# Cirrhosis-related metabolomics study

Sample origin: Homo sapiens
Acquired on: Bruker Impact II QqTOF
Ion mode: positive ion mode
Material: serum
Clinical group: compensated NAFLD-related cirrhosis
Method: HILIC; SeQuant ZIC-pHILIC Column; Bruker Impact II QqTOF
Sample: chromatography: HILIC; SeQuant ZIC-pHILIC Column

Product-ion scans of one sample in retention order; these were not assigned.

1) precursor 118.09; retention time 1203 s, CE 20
strong (>30%): 118.09

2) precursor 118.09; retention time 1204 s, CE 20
strong (>30%): 118.09

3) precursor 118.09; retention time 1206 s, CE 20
strong (>30%): 118.09

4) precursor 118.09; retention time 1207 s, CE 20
strong (>30%): 118.09

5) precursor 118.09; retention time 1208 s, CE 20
strong (>30%): 118.09

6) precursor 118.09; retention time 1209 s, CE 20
strong (>30%): 118.09

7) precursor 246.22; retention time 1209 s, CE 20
strong (>30%): 246.21

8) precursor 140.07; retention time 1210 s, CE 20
strong (>30%): 83.03

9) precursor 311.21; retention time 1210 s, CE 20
strong (>30%): 311.21

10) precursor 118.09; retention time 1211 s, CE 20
strong (>30%): 118.09

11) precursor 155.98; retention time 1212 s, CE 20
strong (>30%): 98.98

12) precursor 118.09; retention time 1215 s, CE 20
strong (>30%): 118.09

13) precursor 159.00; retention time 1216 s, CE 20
strong (>30%): 98.98

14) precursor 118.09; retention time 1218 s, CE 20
strong (>30%): 118.09

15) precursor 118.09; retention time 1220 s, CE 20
strong (>30%): 118.09

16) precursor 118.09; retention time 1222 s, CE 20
strong (>30%): 118.09

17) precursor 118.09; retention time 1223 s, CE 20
strong (>30%): 118.09

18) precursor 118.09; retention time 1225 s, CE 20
strong (>30%): 118.09

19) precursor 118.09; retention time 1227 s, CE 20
strong (>30%): 118.09

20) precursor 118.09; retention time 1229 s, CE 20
strong (>30%): 118.09

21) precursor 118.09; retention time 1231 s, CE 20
strong (>30%): 118.09

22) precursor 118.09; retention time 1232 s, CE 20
strong (>30%): 118.09

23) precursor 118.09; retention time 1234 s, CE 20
strong (>30%): 118.09

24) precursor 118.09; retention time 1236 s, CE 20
strong (>30%): 118.09

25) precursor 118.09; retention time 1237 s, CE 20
strong (>30%): 118.09

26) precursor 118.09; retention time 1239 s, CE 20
strong (>30%): 118.09

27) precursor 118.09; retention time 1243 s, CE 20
strong (>30%): 118.09

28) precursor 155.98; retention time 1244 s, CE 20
strong (>30%): 98.98

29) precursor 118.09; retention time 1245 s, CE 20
strong (>30%): 118.09

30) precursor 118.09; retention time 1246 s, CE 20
strong (>30%): 118.09

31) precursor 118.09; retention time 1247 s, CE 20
strong (>30%): 118.09

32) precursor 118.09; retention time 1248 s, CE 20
strong (>30%): 118.09

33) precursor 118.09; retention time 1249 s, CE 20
strong (>30%): 118.09 72.09

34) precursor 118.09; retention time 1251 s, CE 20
strong (>30%): 118.09

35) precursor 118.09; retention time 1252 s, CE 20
strong (>30%): 118.09 72.08

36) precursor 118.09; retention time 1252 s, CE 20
strong (>30%): 118.09

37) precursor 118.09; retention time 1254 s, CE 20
strong (>30%): 118.09

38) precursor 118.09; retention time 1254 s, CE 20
strong (>30%): 118.09

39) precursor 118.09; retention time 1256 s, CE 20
strong (>30%): 118.09

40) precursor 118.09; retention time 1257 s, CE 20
strong (>30%): 118.09

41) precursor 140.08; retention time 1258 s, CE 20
strong (>30%): 83.03

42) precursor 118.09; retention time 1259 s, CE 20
strong (>30%): 118.09

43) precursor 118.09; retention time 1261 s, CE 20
strong (>30%): 118.09

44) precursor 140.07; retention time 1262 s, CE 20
strong (>30%): 83.03

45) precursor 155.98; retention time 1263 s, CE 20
strong (>30%): 98.98

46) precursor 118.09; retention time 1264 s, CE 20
strong (>30%): 118.09

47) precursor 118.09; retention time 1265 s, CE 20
strong (>30%): 118.09

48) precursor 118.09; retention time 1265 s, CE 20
strong (>30%): 118.09

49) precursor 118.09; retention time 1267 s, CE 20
strong (>30%): 118.09

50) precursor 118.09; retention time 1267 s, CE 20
strong (>30%): 118.09

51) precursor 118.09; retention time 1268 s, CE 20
strong (>30%): 118.09

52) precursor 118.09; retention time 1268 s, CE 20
strong (>30%): 118.09

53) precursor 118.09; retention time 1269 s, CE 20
strong (>30%): 118.09

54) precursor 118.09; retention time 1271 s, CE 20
strong (>30%): 118.09

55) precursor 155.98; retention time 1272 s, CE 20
strong (>30%): 98.98

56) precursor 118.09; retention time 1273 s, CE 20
strong (>30%): 118.09

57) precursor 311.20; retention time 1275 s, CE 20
strong (>30%): 311.21

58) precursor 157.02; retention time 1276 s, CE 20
strong (>30%): 98.98

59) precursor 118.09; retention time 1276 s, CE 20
strong (>30%): 118.09

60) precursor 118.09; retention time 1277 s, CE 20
strong (>30%): 118.09
